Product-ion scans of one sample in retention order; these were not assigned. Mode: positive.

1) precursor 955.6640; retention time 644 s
m/z = 346.1516, 386.1116, 475.9346, 497.5783, 563.3593, 577.0302, 636.9603, 673.3153, 718.8070, 808.9269, 810.9761, 838.8551, 872.7189, 903.2675, 910.1120, 936.9209, 955.6611
Height = 4, 4, 3, 4, 4, 4, 3, 4, 8, 4, 4, 6, 4, 4, 4, 4, 100

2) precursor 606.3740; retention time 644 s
m/z = 294.1024, 305.2407, 341.1872, 347.8788, 354.1493, 355.2763, 382.7289, 385.1713, 398.2199, 447.2455, 481.2386, 486.2302, 495.8645, 504.9680, 513.7987, 542.3580, 559.3629, 570.3613
Height = 42, 52, 42, 42, 48, 74, 82, 45, 42, 86, 42, 42, 52, 100, 50, 44, 96, 64

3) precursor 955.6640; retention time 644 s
m/z = 435.7703, 687.4308, 688.5660, 801.0472, 801.5082, 810.9066, 813.9159, 831.2452, 841.8453, 846.0292, 862.2441, 892.4579, 911.3974, 917.8221, 940.5629, 948.5833, 955.6620
Height = 4, 4, 4, 2, 2, 3, 2, 2, 2, 2, 2, 2, 2, 2, 2, 3, 100

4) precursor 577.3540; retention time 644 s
m/z = 101.0672, 110.0586, 120.9874, 161.0097, 161.0966, 330.1665, 358.0410, 389.1052, 417.2515, 422.3323, 455.8326, 459.2209, 463.2648, 465.3455, 496.1126, 557.2892, 557.3357, 559.3836
Height = 53, 56, 67, 51, 56, 56, 65, 49, 49, 49, 58, 49, 53, 49, 91, 86, 100, 65

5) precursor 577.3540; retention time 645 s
m/z = 81.0658, 135.1215, 144.0793, 193.1177, 222.9875, 232.1797, 234.1282, 277.2563, 345.2368, 378.2622, 390.2052, 424.0383, 453.2570, 466.3205, 478.6881, 547.3439, 566.4651, 577.3606
Height = 5, 6, 11, 5, 6, 23, 5, 5, 6, 5, 7, 7, 5, 6, 8, 5, 6, 100

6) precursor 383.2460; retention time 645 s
m/z = 74.0974, 84.0798, 131.0038, 151.0775, 156.9735, 199.0358, 199.1067, 205.0807, 221.9361, 249.1061, 251.9326, 255.8637, 277.1766, 282.1591, 282.1954, 320.1921, 343.2372, 367.3223
Height = 45, 45, 45, 77, 49, 53, 55, 45, 51, 100, 49, 47, 55, 83, 64, 62, 55, 55

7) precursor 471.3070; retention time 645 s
m/z = 116.0647, 131.0914, 203.1148, 206.1628, 210.0959, 217.0862, 231.0655, 256.2691, 296.2959, 307.2753, 322.1948, 323.1782, 361.2655, 366.8134, 371.2339, 402.9119, 413.1331, 435.2998
Height = 70, 100, 66, 56, 36, 93, 68, 50, 36, 54, 63, 39, 37, 56, 41, 53, 37, 42

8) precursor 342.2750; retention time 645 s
m/z = 86.1125, 142.0033, 187.1290, 215.0850, 230.0814, 243.0854, 261.1415, 286.1161, 287.2610, 292.2215, 301.0768, 301.2087, 301.2529, 302.2279, 302.2445, 306.2153, 325.2163, 342.2718
Height = 21, 15, 17, 13, 11, 12, 18, 11, 11, 12, 100, 17, 12, 12, 17, 11, 12, 27

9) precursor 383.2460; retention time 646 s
m/z = 100.1105, 124.0494, 135.0769, 156.9865, 169.1168, 179.0727, 195.0691, 237.9214, 254.8662, 285.1073, 307.2166, 324.2308, 342.1991, 342.2500, 343.2144, 343.2325, 344.2537, 368.1957
Height = 32, 56, 32, 56, 46, 32, 58, 51, 41, 100, 66, 36, 42, 61, 76, 56, 34, 42

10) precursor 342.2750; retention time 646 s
m/z = 57.0732, 129.0371, 134.1017, 139.0709, 167.1205, 215.1859, 228.2716, 245.1064, 255.1406, 270.0286, 283.1472, 297.1711, 300.2685, 301.0812, 301.1415, 302.1036, 324.2689, 342.2726
Height = 21, 13, 15, 19, 16, 19, 18, 19, 17, 16, 14, 21, 13, 100, 19, 14, 15, 26

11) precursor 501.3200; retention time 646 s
m/z = 93.0764, 189.1119, 199.0624, 290.2044, 332.1306, 357.2637, 376.1942, 379.1682, 420.2004, 441.2776, 443.3332, 443.3475, 460.1859, 460.2436, 460.2824, 467.3000, 484.2834, 493.7410
Height = 21, 33, 23, 52, 48, 100, 37, 33, 21, 25, 31, 25, 30, 25, 27, 41, 21, 84

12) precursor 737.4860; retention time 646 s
m/z = 191.1226, 205.1237, 351.1989, 375.1646, 400.2475, 415.1417, 434.0934, 477.0440, 492.3782, 619.3127, 656.9108, 696.7316, 715.4634, 716.4135, 719.3380
Height = 51, 59, 54, 72, 51, 62, 49, 67, 56, 69, 51, 51, 100, 90, 46

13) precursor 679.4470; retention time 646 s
m/z = 135.0656, 151.0785, 167.1201, 207.1850, 315.2969, 322.1795, 346.9153, 377.2283, 412.6949, 417.7343, 445.1379, 559.3032, 621.2150, 635.0985, 644.3658, 650.5300, 661.5673, 662.5283
Height = 61, 72, 53, 50, 67, 53, 75, 69, 97, 100, 86, 78, 67, 81, 53, 58, 56, 64

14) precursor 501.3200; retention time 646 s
m/z = 90.0600, 140.0658, 173.1067, 249.1819, 270.2304, 277.0950, 290.9554, 291.0648, 316.1644, 343.1847, 357.1219, 379.1567, 379.1671, 380.1662, 385.1875, 411.2834, 439.2632, 461.2271
Height = 33, 16, 23, 13, 17, 13, 14, 13, 13, 14, 12, 44, 100, 14, 15, 30, 38, 30

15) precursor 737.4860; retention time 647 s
m/z = 145.1285, 192.1235, 263.1944, 335.1999, 366.2425, 377.2123, 479.0695, 530.5627, 542.8145, 566.4433, 575.9238, 577.2888, 647.0381, 658.9196, 677.2445, 692.3923, 701.0011, 703.8632
Height = 67, 84, 67, 49, 77, 44, 81, 51, 58, 100, 53, 51, 44, 91, 47, 53, 65, 47

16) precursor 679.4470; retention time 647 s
m/z = 172.0904, 263.0804, 278.8336, 297.2263, 307.1900, 401.1484, 406.2205, 408.1083, 460.2993, 487.9860, 605.3995, 608.3048, 608.4305, 610.7695, 621.1080, 639.3031, 671.7274, 679.4551
Height = 3, 3, 3, 3, 3, 4, 7, 5, 6, 4, 4, 4, 4, 4, 3, 3, 5, 100

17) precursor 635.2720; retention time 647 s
m/z = 234.1469, 311.2536, 324.1981, 329.1482, 357.1576, 395.1715, 401.1462, 411.2267, 468.2777, 491.2964, 497.0820, 505.3754, 516.9921, 525.0022, 544.9119, 571.3622, 588.7238, 593.3130
Height = 32, 42, 28, 58, 28, 28, 42, 72, 31, 30, 38, 28, 72, 100, 44, 52, 42, 42

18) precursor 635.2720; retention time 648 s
m/z = 107.9667, 228.1413, 325.2909, 347.0422, 353.1789, 372.2322, 380.7341, 383.2083, 386.8633, 436.2830, 464.3606, 472.7900, 486.3284, 498.8227, 505.3122, 509.1060, 593.3693, 595.1761
Height = 59, 98, 81, 63, 59, 59, 68, 71, 63, 90, 100, 90, 76, 88, 68, 68, 100, 90

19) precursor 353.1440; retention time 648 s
m/z = 69.0690, 69.0749, 109.1023, 118.0651, 136.0476, 157.0186, 171.0076, 185.1343, 189.0188, 190.0268, 225.1210, 229.9538, 240.9869, 266.1437, 271.0938, 271.1125, 308.1888, 316.1495
Height = 9, 8, 9, 7, 7, 16, 8, 7, 100, 9, 11, 8, 7, 9, 36, 20, 7, 9

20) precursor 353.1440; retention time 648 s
m/z = 95.0884, 103.0779, 110.1109, 171.0050, 171.0126, 173.0053, 176.1388, 189.0182, 208.1316, 235.1654, 252.8823, 271.0928, 271.1045, 296.0859, 306.1487, 311.2486, 335.2559, 336.2605
Height = 12, 7, 11, 11, 21, 11, 9, 100, 8, 16, 12, 22, 17, 8, 7, 7, 8, 6

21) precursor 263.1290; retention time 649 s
m/z = 109.1026, 115.0547, 117.0641, 132.0981, 137.0477, 151.0680, 163.0160, 164.1054, 175.1085, 178.0802, 183.0896, 189.0822, 221.1208, 235.1331, 248.0639, 249.0538, 249.1513
Height = 39, 42, 33, 32, 35, 100, 32, 47, 37, 33, 54, 35, 42, 32, 39, 33, 44

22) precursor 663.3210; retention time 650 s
m/z = 134.0911, 170.1249, 210.1349, 266.1102, 357.0841, 385.1727, 390.1853, 456.9445, 489.1892, 516.1566, 537.1922, 543.4172, 555.6384, 557.8451, 565.2744, 600.3644, 635.2963, 657.3874
Height = 47, 37, 35, 37, 42, 44, 61, 42, 49, 40, 63, 100, 58, 37, 47, 37, 42, 37

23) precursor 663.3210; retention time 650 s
m/z = 133.0845, 216.9370, 279.2289, 288.6874, 343.2121, 363.1323, 380.0588, 449.1327, 474.2189, 505.2822, 527.3360, 551.8323, 573.2902, 579.9993, 581.1516, 594.1341, 595.3071, 617.3388
Height = 79, 71, 96, 100, 64, 71, 93, 68, 68, 64, 89, 71, 68, 93, 64, 68, 68, 64

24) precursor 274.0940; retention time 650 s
m/z = 127.0543, 157.1076, 166.9803, 167.0417, 180.0947, 192.0841, 201.0476, 203.1986, 205.1696, 211.1030, 214.9416, 215.0786, 231.0851, 244.1083, 245.1317, 259.1107, 259.1231, 259.1381
Height = 46, 31, 75, 34, 100, 33, 31, 39, 39, 36, 34, 39, 33, 62, 39, 51, 72, 41

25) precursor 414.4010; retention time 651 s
m/z = 97.1052, 102.0675, 157.1182, 212.1053, 270.2887, 273.2626, 313.2314, 329.1863, 332.2702, 366.4082, 367.3954, 367.4282, 378.4136, 379.4264, 396.4085, 396.4281, 397.4214, 414.3976
Height = 5, 6, 8, 7, 10, 6, 10, 12, 6, 31, 8, 7, 7, 6, 38, 100, 9, 6

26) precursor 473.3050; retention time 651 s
m/z = 136.0354, 159.0858, 208.1196, 251.1254, 270.2317, 270.9380, 280.1733, 289.0925, 315.1539, 319.1472, 330.9443, 331.2034, 383.0644, 413.2963, 432.2792, 433.1364, 438.3013, 456.4554
Height = 42, 63, 49, 37, 90, 42, 46, 46, 78, 83, 83, 39, 54, 44, 39, 46, 100, 39

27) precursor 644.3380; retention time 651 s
m/z = 59.0499, 166.0956, 201.1308, 265.1707, 283.1646, 292.1525, 299.1677, 383.1811, 419.7112, 429.8192, 434.3777, 477.9596, 490.1085, 539.9613, 560.7711, 566.3231, 627.3470, 635.3635
Height = 39, 73, 47, 90, 42, 60, 39, 60, 44, 44, 100, 45, 42, 61, 85, 52, 56, 47

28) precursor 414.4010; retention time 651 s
m/z = 60.0473, 67.0524, 95.0847, 137.1396, 152.0785, 201.1293, 353.4057, 366.4111, 367.4212, 374.2307, 378.3979, 378.4128, 379.3965, 379.4162, 396.4199, 396.4518, 397.4250, 397.4464
Height = 6, 5, 16, 7, 6, 8, 7, 53, 13, 10, 9, 10, 7, 17, 100, 6, 15, 5

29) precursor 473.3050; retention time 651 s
m/z = 109.1076, 171.1210, 181.1133, 184.9025, 237.0061, 248.8235, 289.8589, 300.2148, 305.1599, 318.2317, 351.1305, 389.2197, 391.1967, 399.1995, 428.2531, 433.2390, 438.2861, 438.7892
Height = 73, 42, 44, 56, 44, 49, 44, 40, 55, 38, 64, 49, 44, 47, 42, 100, 45, 45

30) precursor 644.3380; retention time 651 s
m/z = 97.8809, 176.0212, 219.1808, 240.8512, 332.0471, 476.6957, 481.1016, 514.9554, 535.5084, 560.1242, 564.0296, 585.2230, 592.8360, 610.1690, 627.4091, 631.9062, 633.1384
Height = 73, 51, 44, 51, 44, 88, 54, 44, 100, 49, 56, 44, 59, 76, 51, 54, 59

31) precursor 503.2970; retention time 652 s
m/z = 222.1891, 246.8609, 303.0668, 380.1477, 380.1698, 383.8744, 385.1754, 385.1875, 404.2955, 405.2590, 416.7639, 417.2411, 461.2841, 463.2881, 467.3070, 474.8095, 486.3369, 503.2981
Height = 15, 26, 20, 28, 29, 15, 27, 15, 17, 28, 22, 15, 19, 18, 37, 17, 15, 100

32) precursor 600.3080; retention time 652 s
m/z = 105.0696, 177.1190, 242.9184, 248.1291, 298.2591, 309.1970, 385.1911, 391.3341, 414.3853, 415.2597, 436.8857, 476.1409, 492.5170, 494.4409, 559.3455, 582.6663, 595.5549, 595.7213
Height = 36, 100, 34, 55, 73, 36, 85, 46, 61, 85, 61, 33, 46, 52, 45, 69, 58, 34

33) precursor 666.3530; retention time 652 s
m/z = 222.1167, 235.1672, 261.1622, 327.1031, 375.2428, 386.1793, 409.2464, 423.0117, 428.2209, 429.3112, 451.2764, 484.4831, 489.2341, 537.1336, 590.1447, 606.2973, 608.3884, 651.4695
Height = 35, 32, 68, 47, 39, 28, 30, 45, 28, 100, 70, 50, 41, 30, 28, 32, 30, 31

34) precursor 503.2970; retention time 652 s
m/z = 84.0978, 161.1053, 208.8895, 225.1066, 254.2859, 302.8033, 340.2341, 379.1741, 380.1544, 380.8091, 385.1748, 398.1833, 423.2122, 445.7899, 446.2306, 467.3054, 474.8123, 485.3582
Height = 42, 62, 32, 38, 59, 33, 42, 58, 54, 54, 38, 51, 36, 36, 36, 100, 64, 51

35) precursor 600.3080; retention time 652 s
m/z = 155.0474, 251.1755, 314.2450, 344.2275, 384.3889, 397.2236, 399.3636, 414.1095, 428.6860, 435.2282, 444.3082, 445.2791, 473.0928, 543.3364, 558.9869, 559.3165, 560.1951, 591.7677
Height = 46, 27, 100, 25, 28, 33, 31, 28, 28, 29, 28, 25, 32, 28, 31, 31, 31, 27

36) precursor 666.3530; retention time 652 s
m/z = 227.0991, 272.1176, 292.1379, 329.0464, 347.0071, 384.0676, 385.1837, 406.7712, 409.9779, 435.1492, 435.7824, 491.4355, 501.2201, 515.9469, 552.1911, 635.1389, 638.8597, 666.3623
Height = 7, 4, 3, 4, 4, 5, 5, 11, 7, 3, 3, 4, 3, 5, 5, 4, 7, 100

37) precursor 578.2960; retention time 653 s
m/z = 103.0626, 157.1004, 209.0803, 243.1162, 255.0630, 301.0611, 318.8698, 324.1013, 326.2522, 353.1803, 359.8831, 375.2077, 408.9308, 417.7443, 440.2065, 491.0276, 511.2363, 513.0119
Height = 44, 55, 39, 48, 36, 34, 39, 100, 38, 36, 52, 47, 41, 34, 33, 36, 39, 36

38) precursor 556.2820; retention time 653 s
m/z = 89.0610, 116.0842, 133.0923, 156.0804, 163.0101, 185.1570, 216.9243, 255.2323, 279.1027, 287.1823, 302.1964, 403.2812, 416.2159, 454.2544, 475.0594, 503.7712, 511.2993, 521.4841
Height = 31, 41, 35, 61, 65, 34, 29, 100, 29, 31, 40, 28, 27, 49, 33, 47, 29, 51

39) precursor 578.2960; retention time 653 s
m/z = 88.0781, 114.0892, 242.2153, 244.9337, 291.1706, 313.2711, 324.4015, 347.1731, 362.7550, 374.6934, 424.2802, 437.2708, 459.2384, 475.0433, 487.2542, 491.3329, 492.3573, 568.0601
Height = 63, 71, 51, 51, 51, 57, 57, 51, 57, 54, 66, 100, 51, 63, 71, 66, 57, 57

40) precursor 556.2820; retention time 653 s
m/z = 116.0826, 133.0888, 140.1109, 175.1390, 177.1194, 247.0528, 255.2326, 257.1328, 259.1429, 283.2692, 295.1738, 385.1812, 387.1788, 411.1898, 482.3092, 487.0144, 503.3232, 529.6709
Height = 33, 36, 87, 37, 45, 33, 59, 33, 34, 64, 42, 47, 100, 35, 37, 35, 48, 46

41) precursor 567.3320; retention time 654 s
m/z = 112.0969, 115.0751, 177.1076, 203.1010, 290.1608, 333.2021, 337.0698, 374.1731, 385.2365, 413.7874, 425.2954, 442.9393, 443.8152, 444.8167, 445.1296, 481.2947, 539.1708, 548.8037
Height = 100, 34, 58, 31, 45, 32, 46, 34, 28, 35, 32, 31, 43, 41, 31, 34, 35, 28

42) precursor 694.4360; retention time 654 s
m/z = 117.0951, 125.0912, 177.1158, 191.1325, 263.1955, 389.2328, 412.1733, 432.1690, 434.1937, 519.1952, 559.3524, 567.2990, 600.8283, 634.1143, 649.3935, 655.7283, 659.3493, 694.4414
Height = 3, 3, 11, 4, 4, 4, 4, 3, 4, 3, 11, 6, 3, 3, 6, 3, 6, 100

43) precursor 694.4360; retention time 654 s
m/z = 103.0665, 159.1463, 184.0755, 254.9726, 270.1107, 305.2404, 351.0719, 362.1458, 381.2016, 415.2770, 422.1521, 453.1045, 523.0627, 578.1660, 612.9848, 650.3862, 677.4235, 694.4390
Height = 3, 4, 3, 3, 3, 3, 3, 3, 3, 3, 4, 3, 4, 4, 3, 3, 3, 100

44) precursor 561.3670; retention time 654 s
m/z = 109.0634, 216.9967, 223.0720, 257.1840, 261.1128, 297.8655, 307.1863, 356.9045, 361.0496, 431.2832, 438.1591, 442.8288, 469.5607, 480.2112, 498.7801, 501.1223, 517.1985, 521.2029
Height = 38, 53, 40, 45, 59, 60, 62, 57, 40, 40, 57, 42, 57, 100, 40, 40, 49, 45

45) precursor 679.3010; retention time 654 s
m/z = 137.1389, 169.0813, 299.1509, 338.8777, 396.2705, 431.2555, 436.0522, 469.1879, 484.1342, 494.1075, 500.3303, 517.7837, 556.6282, 578.8079, 634.3350, 647.9304, 650.9037
Height = 100, 45, 82, 60, 58, 72, 55, 75, 77, 72, 50, 47, 75, 53, 45, 62, 45

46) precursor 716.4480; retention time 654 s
m/z = 245.1109, 313.2838, 366.3192, 372.7414, 383.1877, 413.2526, 453.1664, 459.0984, 506.8678, 550.3297, 583.6510, 616.8126, 626.2091, 647.2232, 653.3412, 655.5154, 675.9525, 698.4128
Height = 76, 79, 61, 73, 61, 85, 61, 79, 85, 61, 88, 76, 64, 100, 61, 67, 97, 85

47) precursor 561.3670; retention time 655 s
m/z = 240.1932, 240.9264, 243.1236, 275.1714, 280.1358, 290.1394, 327.2414, 381.7079, 385.1638, 435.1846, 438.1610, 445.1288, 457.2496, 469.3175, 512.1416, 533.8294, 535.3649, 550.8475
Height = 56, 36, 38, 28, 35, 26, 26, 29, 36, 28, 26, 28, 35, 43, 35, 100, 57, 29

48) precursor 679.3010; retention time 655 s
m/z = 89.0598, 149.0358, 175.1302, 202.8240, 265.1153, 317.1266, 341.2490, 343.2097, 360.1638, 396.8703, 445.1341, 455.2614, 464.3557, 497.1977, 520.0963, 537.2831, 611.2167, 662.3834
Height = 32, 29, 29, 27, 27, 27, 35, 30, 100, 30, 67, 32, 64, 30, 30, 32, 35, 33

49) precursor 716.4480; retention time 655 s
m/z = 112.1158, 184.0876, 198.8546, 259.1691, 301.1872, 314.2809, 354.1712, 385.1622, 433.2405, 497.0203, 549.2571, 563.8406, 575.4983, 596.9995, 636.2780, 641.1282, 658.9814, 677.0502
Height = 44, 43, 35, 48, 37, 52, 37, 37, 37, 37, 48, 50, 39, 100, 46, 37, 39, 59

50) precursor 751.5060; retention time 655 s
m/z = 192.1544, 193.1930, 289.1809, 337.1553, 394.1838, 432.1375, 481.7707, 554.2824, 599.4741, 600.3295, 622.6315, 657.7142, 675.9824, 681.7885, 707.3489, 713.9473, 717.9686, 730.7429
Height = 34, 41, 66, 34, 39, 63, 42, 53, 92, 49, 37, 46, 59, 34, 36, 100, 36, 41

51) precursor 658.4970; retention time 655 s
m/z = 89.0554, 133.0867, 175.1070, 177.1149, 221.1502, 223.0647, 265.1637, 265.1734, 385.1849, 387.2256, 416.2813, 432.2673, 444.3020, 458.2924, 459.2737, 459.2934, 506.4364, 528.8339
Height = 20, 100, 29, 14, 9, 10, 11, 11, 11, 9, 9, 11, 8, 10, 20, 44, 12, 9

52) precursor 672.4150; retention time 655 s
m/z = 89.0612, 133.0821, 160.0874, 217.1304, 243.1028, 245.1195, 273.1584, 369.0907, 370.7277, 375.0381, 402.8795, 414.9839, 440.9752, 499.9657, 500.3021, 591.0263, 624.3797, 632.2847
Height = 46, 37, 100, 48, 48, 35, 44, 38, 63, 40, 42, 40, 37, 44, 58, 37, 54, 58

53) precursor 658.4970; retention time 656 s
m/z = 89.0573, 89.0618, 133.0847, 133.0906, 174.1181, 175.1025, 177.1143, 221.1297, 221.1558, 265.1608, 331.2994, 459.2835, 460.2759, 522.4349, 566.8186, 571.1915, 576.1505, 578.5511
Height = 17, 44, 35, 50, 8, 14, 51, 8, 11, 15, 9, 100, 12, 9, 20, 10, 9, 22

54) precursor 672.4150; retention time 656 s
m/z = 113.1113, 115.0701, 266.1785, 377.2206, 383.8731, 401.1629, 453.1867, 463.2735, 511.3060, 529.8608, 588.1672, 589.7346, 616.4174, 633.1935, 639.7510, 644.3448, 656.5021, 665.8049
Height = 49, 45, 43, 96, 68, 94, 72, 40, 55, 70, 100, 47, 49, 72, 92, 45, 47, 43

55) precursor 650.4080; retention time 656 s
m/z = 100.1107, 112.1131, 181.0605, 264.1473, 311.1825, 319.1782, 324.1675, 343.2294, 438.1678, 474.9547, 504.1040, 528.1965, 530.9184, 591.0654, 612.4391, 632.1913, 633.2817, 650.4105
Height = 5, 6, 4, 6, 5, 4, 4, 6, 8, 6, 5, 5, 5, 4, 5, 4, 6, 100

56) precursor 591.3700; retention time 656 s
m/z = 175.1120, 217.1470, 255.1488, 327.7033, 346.0185, 419.2961, 434.7276, 444.9284, 465.9589, 479.3430, 479.4268, 503.3479, 517.5043, 522.9994, 547.0778, 551.2291, 552.1520, 568.3546
Height = 36, 35, 27, 30, 44, 25, 36, 30, 100, 60, 41, 33, 23, 25, 26, 30, 27, 26

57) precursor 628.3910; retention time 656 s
m/z = 89.0624, 222.1460, 223.1600, 283.1819, 331.1092, 337.8416, 359.2107, 368.1725, 369.1896, 419.0140, 441.1362, 474.8790, 497.9762, 507.3692, 507.8636, 556.9260, 590.8672, 610.2180
Height = 40, 40, 68, 38, 49, 45, 47, 42, 38, 100, 38, 66, 40, 51, 66, 47, 68, 57

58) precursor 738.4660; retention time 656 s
m/z = 111.0717, 117.0918, 255.2375, 374.1371, 385.1805, 460.3436, 608.0112, 628.6099, 666.4254, 680.8212, 692.4026, 697.2939, 700.7460, 716.4475, 721.4465, 738.4757
Height = 3, 3, 3, 3, 4, 3, 3, 7, 2, 3, 3, 3, 3, 3, 3, 100

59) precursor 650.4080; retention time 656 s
m/z = 117.0940, 175.1031, 305.2470, 307.1829, 325.1196, 370.3534, 377.1307, 407.2138, 434.6903, 451.1400, 457.2366, 551.0654, 569.9686, 581.4681, 584.9049, 604.2308, 610.6854, 617.6777
Height = 31, 33, 30, 48, 66, 30, 58, 83, 30, 95, 31, 39, 33, 31, 100, 33, 33, 31

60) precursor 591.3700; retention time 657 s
m/z = 109.1035, 143.1056, 177.1140, 229.1279, 258.1332, 264.9561, 302.0748, 320.1580, 338.9301, 419.1488, 464.2224, 492.7988, 504.3297, 508.8279, 509.1204, 532.8767, 567.4752, 591.3624
Height = 24, 10, 13, 12, 16, 11, 19, 15, 11, 31, 10, 11, 24, 10, 10, 13, 15, 100

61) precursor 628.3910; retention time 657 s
m/z = 233.1576, 306.1541, 307.0034, 309.9800, 351.0540, 351.3144, 375.2951, 385.2041, 386.1785, 488.2064, 505.7635, 523.7211, 541.7195, 553.8331, 561.3695, 573.4127, 577.6958, 628.3970
Height = 6, 7, 6, 7, 8, 5, 14, 6, 7, 8, 6, 6, 5, 7, 7, 8, 12, 100

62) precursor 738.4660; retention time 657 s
m/z = 146.0924, 263.0378, 291.1929, 358.9520, 367.0207, 397.2313, 411.2850, 469.0075, 560.3566, 562.6954, 563.1897, 570.8456, 604.3189, 654.0954, 693.2883, 703.3970, 720.5981, 738.4764
Height = 3, 5, 4, 3, 3, 6, 6, 4, 4, 4, 4, 4, 4, 3, 4, 4, 4, 100

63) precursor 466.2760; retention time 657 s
m/z = 111.1204, 112.1189, 119.0865, 210.0271, 237.8311, 255.2268, 256.1124, 316.1213, 343.0192, 385.1603, 385.1813, 385.1994, 416.2668, 422.2281, 424.3000, 425.2459, 426.2383, 449.2269
Height = 5, 5, 3, 4, 6, 8, 5, 3, 4, 7, 100, 15, 6, 3, 10, 4, 7, 5

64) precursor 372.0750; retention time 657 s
m/z = 73.0490, 103.0520, 107.0678, 133.0157, 147.1176, 148.0710, 149.0479, 175.1126, 225.1313, 252.9720, 266.9950, 267.0078, 267.9953, 268.0037, 268.9993, 282.0673, 339.0498, 355.0681
Height = 25, 8, 9, 14, 14, 10, 13, 7, 8, 8, 93, 100, 31, 84, 38, 8, 7, 12

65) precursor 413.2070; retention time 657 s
m/z = 95.0840, 100.1098, 138.0618, 144.9948, 147.0876, 188.9787, 188.9901, 189.0254, 236.1622, 242.0961, 301.1088, 366.4095, 367.3045, 373.2135, 373.2218, 373.2684, 378.3283, 411.2178
Height = 5, 5, 6, 6, 10, 27, 41, 5, 8, 42, 100, 7, 5, 6, 13, 17, 8, 7

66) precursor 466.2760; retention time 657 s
m/z = 153.1279, 212.2441, 224.0761, 239.1439, 255.2390, 268.8798, 284.0507, 307.2639, 364.9312, 377.2994, 385.1799, 416.2631, 422.2380, 425.2228, 425.2365, 426.2749, 443.3226, 466.2694
Height = 3, 3, 3, 2, 9, 2, 3, 4, 4, 2, 100, 3, 3, 3, 3, 3, 6, 5

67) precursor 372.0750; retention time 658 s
m/z = 73.0481, 73.0538, 138.0286, 147.1195, 223.0980, 229.1034, 250.9832, 260.1786, 267.0002, 267.9989, 268.0096, 268.9969, 282.0645, 283.0460, 285.0760, 355.0645, 355.0803, 355.1915
Height = 33, 13, 5, 5, 6, 6, 6, 8, 100, 18, 17, 31, 12, 8, 6, 9, 9, 6

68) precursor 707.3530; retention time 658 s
m/z = 146.0981, 245.0826, 301.1796, 383.1877, 394.2137, 422.1969, 432.0609, 528.4223, 551.1957, 575.0795, 611.2551, 661.2420, 667.1184, 677.5184, 686.1345, 688.4042, 705.4970, 707.3627
Height = 1, 1, 1, 1, 1, 1, 1, 1, 1, 1, 1, 1, 1, 1, 1, 1, 2, 100

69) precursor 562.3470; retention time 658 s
m/z = 121.1010, 150.1234, 175.1311, 208.1176, 295.1577, 318.7922, 322.0804, 365.9672, 385.1586, 385.1746, 392.2693, 398.1320, 399.1439, 446.3789, 456.8257, 501.0713, 501.3409, 503.3775
Height = 39, 46, 32, 37, 62, 36, 41, 41, 39, 39, 100, 36, 73, 87, 93, 50, 48, 36

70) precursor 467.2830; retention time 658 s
m/z = 224.9524, 229.2332, 283.0575, 350.2370, 368.7999, 385.1691, 385.1797, 385.1964, 386.1852, 386.1964, 386.8210, 387.1880, 394.0314, 404.2387, 426.2221, 427.1744, 427.2385, 432.3202
Height = 9, 10, 11, 7, 7, 49, 100, 93, 50, 20, 9, 8, 9, 7, 9, 8, 9, 7

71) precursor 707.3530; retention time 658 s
m/z = 437.1025, 514.9137, 533.0269, 615.9690, 659.4062, 661.4406, 672.4556, 679.4387, 707.3632
Height = 1, 1, 1, 1, 1, 1, 1, 1, 100

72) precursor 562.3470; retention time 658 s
m/z = 177.1187, 179.1129, 273.1648, 314.2501, 334.2515, 336.0468, 380.1480, 415.2655, 429.2340, 439.7976, 457.4532, 475.3019, 485.1964, 500.3055, 526.7293, 527.2634, 534.0394, 544.2912
Height = 56, 36, 37, 46, 42, 37, 44, 78, 46, 39, 100, 37, 46, 68, 37, 51, 46, 44

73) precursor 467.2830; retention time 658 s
m/z = 133.0853, 133.0953, 142.1530, 161.0961, 177.0956, 205.0856, 283.0401, 321.1484, 385.1801, 385.2011, 386.1901, 386.2063, 407.3662, 423.2397, 427.2405, 445.3572, 449.2007, 458.4174
Height = 5, 7, 5, 13, 9, 8, 5, 8, 100, 21, 17, 14, 6, 17, 5, 8, 5, 6

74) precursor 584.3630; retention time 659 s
m/z = 112.1147, 130.0373, 159.1385, 167.1175, 235.8226, 303.2330, 322.1711, 327.2032, 371.2368, 385.1735, 385.1872, 410.2393, 503.3123, 506.7573, 549.3421, 573.8962
Height = 82, 73, 97, 58, 67, 55, 88, 73, 85, 70, 100, 67, 76, 82, 64, 70

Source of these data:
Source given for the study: cover crops
Preparation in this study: Root exudates analyzed by UPLC coupled to Xevo G2-XS Q-TOF mass spectrometer in fast DDA mode.
Material: root exudate
Data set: CoverCrop RootExudates LCMS/MS DDA
